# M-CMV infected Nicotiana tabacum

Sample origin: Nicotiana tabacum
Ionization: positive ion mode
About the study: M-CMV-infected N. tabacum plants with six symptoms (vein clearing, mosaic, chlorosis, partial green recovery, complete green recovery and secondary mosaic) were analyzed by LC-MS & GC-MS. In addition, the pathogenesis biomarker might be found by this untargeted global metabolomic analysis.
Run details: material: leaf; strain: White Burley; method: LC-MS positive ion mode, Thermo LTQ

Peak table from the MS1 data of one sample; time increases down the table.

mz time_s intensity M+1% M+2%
258.3 299 2.3e4 - -
706.4 299 1.5e4 - -
629.5 299 1.5e4 - -
298.4 300 4.0e4 - -
870.8 300 3.7e4 - -
785.8 300 2.6e4 - -
299.4 300 2.2e4 - -
840.5 300 1.8e4 - -
617.5 300 6.0e4 - -
183.2 300 5.7e4 - -
986.8 300 4.5e4 70 -
999.6 300 3.5e4 - -
235.2 300 2.6e4 - -
804.6 300 2.2e4 - -
566.9 300 2.0e4 - -
985.8 300 1.8e4 - -
441.5 300 1.3e4 - -
525.5 301 7.0e4 37 -
796.1 301 6.7e4 - -
861.7 301 4.3e4 - -
612.2 301 3.3e4 45 -
744.7 301 2.9e4 - -
884.9 301 2.7e4 - -
885.9 301 2.7e4 - -
461.5 301 2.6e4 - -
803.5 301 2.5e4 - -
748.5 301 2.5e4 - -
370.5 301 2.4e4 - -
933.8 301 2.2e4 - -
485.5 301 2.2e4 - -
578.6 301 2.2e4 - -
519.6 301 2.1e4 - -
883.8 301 2.0e4 - -
832.8 301 1.9e4 - -
937.8 301 1.8e4 - -
457.4 301 1.7e4 - -
462.5 301 1.6e4 - -
935.9 301 1.5e4 - -
750.6 301 1.5e4 - -
364.4 301 1.5e4 - -
